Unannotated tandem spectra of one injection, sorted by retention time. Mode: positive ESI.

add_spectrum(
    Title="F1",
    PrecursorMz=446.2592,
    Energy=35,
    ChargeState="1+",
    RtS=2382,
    mz=np.array([411.279, 429.085]),
    h=np.array([4, 100])
)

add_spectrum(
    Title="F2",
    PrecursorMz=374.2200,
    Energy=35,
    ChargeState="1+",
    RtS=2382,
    mz=np.array([297.083, 309.253, 312.291, 313.682, 315.210, 329.179, 331.079, 339.810, 356.958, 365.680]),
    h=np.array([11, 13, 27, 12, 17, 15, 42, 19, 100, 10])
)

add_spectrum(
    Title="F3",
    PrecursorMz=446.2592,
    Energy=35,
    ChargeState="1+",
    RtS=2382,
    mz=np.array([411.108, 429.133]),
    h=np.array([4, 100])
)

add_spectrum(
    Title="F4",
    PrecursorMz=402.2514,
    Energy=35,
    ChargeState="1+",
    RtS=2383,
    mz=np.array([321.037, 339.021]),
    h=np.array([100, 11])
)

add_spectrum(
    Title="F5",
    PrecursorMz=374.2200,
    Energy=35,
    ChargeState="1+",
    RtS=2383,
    mz=np.array([157.141, 229.135, 251.121, 312.272, 313.258, 329.062, 331.128, 339.081, 340.174, 357.147]),
    h=np.array([12, 11, 19, 99, 33, 21, 51, 21, 30, 100])
)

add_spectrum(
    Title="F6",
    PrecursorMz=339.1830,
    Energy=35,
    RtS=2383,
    mz=np.array([161.012, 198.926, 217.124, 225.244, 279.319, 303.081, 306.339, 311.258, 321.215, 324.161]),
    h=np.array([9, 8, 14, 10, 13, 12, 8, 13, 100, 14])
)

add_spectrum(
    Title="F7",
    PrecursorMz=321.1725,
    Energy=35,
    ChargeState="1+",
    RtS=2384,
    mz=np.array([102.993, 144.967, 147.000, 189.027, 190.971, 233.113, 235.053, 277.094, 303.128]),
    h=np.array([15, 100, 28, 35, 19, 63, 15, 13, 8])
)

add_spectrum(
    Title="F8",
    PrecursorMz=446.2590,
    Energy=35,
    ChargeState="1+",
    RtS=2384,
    mz=np.array([411.153, 429.160]),
    h=np.array([5, 100])
)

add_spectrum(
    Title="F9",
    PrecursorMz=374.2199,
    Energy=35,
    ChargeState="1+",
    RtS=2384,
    mz=np.array([191.088, 293.828, 297.091, 299.133, 312.328, 314.982, 322.081, 331.163, 357.259, 366.020]),
    h=np.array([8, 13, 19, 7, 30, 11, 16, 41, 100, 16])
)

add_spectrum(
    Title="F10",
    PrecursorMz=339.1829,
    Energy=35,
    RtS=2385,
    mz=np.array([100.129, 176.919, 189.028, 217.080, 275.120, 279.082, 292.993, 303.250, 311.149, 321.299]),
    h=np.array([10, 12, 12, 15, 14, 37, 29, 14, 22, 100])
)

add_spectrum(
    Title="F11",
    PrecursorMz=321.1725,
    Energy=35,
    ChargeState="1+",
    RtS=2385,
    mz=np.array([102.965, 145.054, 146.987, 189.023, 191.064, 233.057, 235.087, 275.099, 277.063, 303.179]),
    h=np.array([11, 100, 31, 39, 16, 71, 11, 4, 13, 9])
)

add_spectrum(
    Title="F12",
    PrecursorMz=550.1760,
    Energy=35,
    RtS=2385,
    mz=np.array([230.881, 248.755, 301.080, 302.221, 320.962, 338.901, 389.111, 406.995, 424.895, 533.175]),
    h=np.array([11, 8, 100, 24, 6, 15, 12, 18, 14, 72])
)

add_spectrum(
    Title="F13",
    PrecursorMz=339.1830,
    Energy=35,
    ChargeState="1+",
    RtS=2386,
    mz=np.array([171.014, 175.070, 177.090, 217.058, 279.279, 293.173, 295.230, 297.061, 311.136, 321.013]),
    h=np.array([8, 12, 9, 16, 9, 8, 14, 11, 9, 100])
)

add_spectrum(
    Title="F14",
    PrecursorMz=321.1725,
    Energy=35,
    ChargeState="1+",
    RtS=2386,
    mz=np.array([144.940, 146.993, 189.044, 190.975, 217.158, 232.922, 235.075, 277.162, 303.205]),
    h=np.array([100, 26, 35, 22, 3, 67, 12, 10, 6])
)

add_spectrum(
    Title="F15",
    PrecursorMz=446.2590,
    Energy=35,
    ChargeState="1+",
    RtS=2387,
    mz=np.array([412.117, 430.077]),
    h=np.array([4, 100])
)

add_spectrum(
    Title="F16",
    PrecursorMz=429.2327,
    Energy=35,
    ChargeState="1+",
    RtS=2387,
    mz=np.array([133.074, 177.006, 190.916, 207.109, 235.053, 279.038, 323.075, 383.038, 385.242, 411.087]),
    h=np.array([45, 32, 27, 22, 62, 28, 47, 34, 26, 100])
)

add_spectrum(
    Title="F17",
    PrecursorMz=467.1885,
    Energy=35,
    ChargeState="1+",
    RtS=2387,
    mz=np.array([365.098, 409.280, 449.236]),
    h=np.array([3, 100, 5])
)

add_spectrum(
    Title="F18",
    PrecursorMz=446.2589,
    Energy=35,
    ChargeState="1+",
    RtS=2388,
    mz=np.array([412.279, 430.086]),
    h=np.array([4, 100])
)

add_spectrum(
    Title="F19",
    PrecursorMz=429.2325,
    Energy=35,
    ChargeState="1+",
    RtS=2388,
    mz=np.array([132.959, 176.939, 191.063, 234.986, 279.000, 323.130, 341.202, 383.172, 385.219, 411.161]),
    h=np.array([44, 32, 36, 83, 44, 63, 33, 46, 30, 100])
)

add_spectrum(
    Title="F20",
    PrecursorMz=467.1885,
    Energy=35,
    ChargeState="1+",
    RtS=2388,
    mz=np.array([409.295, 449.206]),
    h=np.array([100, 6])
)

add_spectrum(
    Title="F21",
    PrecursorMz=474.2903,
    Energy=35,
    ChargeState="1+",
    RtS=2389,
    mz=np.array([235.069, 279.023, 323.124, 383.106, 411.136, 429.145]),
    h=np.array([5, 3, 5, 3, 10, 100])
)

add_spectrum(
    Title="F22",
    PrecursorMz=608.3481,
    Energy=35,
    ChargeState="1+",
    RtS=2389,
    mz=np.array([429.182]),
    h=np.array([100])
)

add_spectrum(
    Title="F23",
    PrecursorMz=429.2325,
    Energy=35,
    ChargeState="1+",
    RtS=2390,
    mz=np.array([133.065, 146.960, 177.038, 190.953, 235.018, 279.172, 323.128, 341.228, 383.085, 411.072]),
    h=np.array([42, 23, 32, 36, 68, 39, 55, 21, 43, 100])
)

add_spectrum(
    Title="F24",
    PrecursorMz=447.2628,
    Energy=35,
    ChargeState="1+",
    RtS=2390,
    mz=np.array([429.454, 430.227]),
    h=np.array([23, 100])
)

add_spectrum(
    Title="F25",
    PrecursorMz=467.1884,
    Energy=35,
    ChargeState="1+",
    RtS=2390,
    mz=np.array([409.153, 449.189]),
    h=np.array([100, 7])
)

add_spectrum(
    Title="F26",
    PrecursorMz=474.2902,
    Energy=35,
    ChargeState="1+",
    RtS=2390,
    mz=np.array([235.046, 323.129, 411.147, 429.178]),
    h=np.array([6, 4, 10, 100])
)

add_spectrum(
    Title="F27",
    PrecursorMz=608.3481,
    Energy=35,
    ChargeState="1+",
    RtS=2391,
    mz=np.array([429.192]),
    h=np.array([100])
)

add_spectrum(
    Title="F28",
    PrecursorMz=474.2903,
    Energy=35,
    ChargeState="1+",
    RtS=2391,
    mz=np.array([235.115, 323.128, 411.244, 429.163]),
    h=np.array([5, 5, 8, 100])
)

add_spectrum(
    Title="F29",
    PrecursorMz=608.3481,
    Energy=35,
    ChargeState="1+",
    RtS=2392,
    mz=np.array([429.154, 430.194]),
    h=np.array([37, 100])
)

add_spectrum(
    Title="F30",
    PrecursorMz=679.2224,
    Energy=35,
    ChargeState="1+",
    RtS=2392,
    mz=np.array([251.119, 263.093, 279.159, 291.106, 311.142, 323.081, 341.036, 361.135, 516.909, 661.085]),
    h=np.array([14, 30, 25, 21, 81, 100, 36, 10, 11, 18])
)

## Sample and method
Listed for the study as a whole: Petroselinum crispum, blank sample
Instrument: LTQ-FT (Thermo Fisher Scientific)
Run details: treatment: greenhouse grown, 15N labeled; tissue: shoot; cultivar: Paramount; organism: Petroselinum crispum
Dataset: LC-MS analysis of parsley
Repository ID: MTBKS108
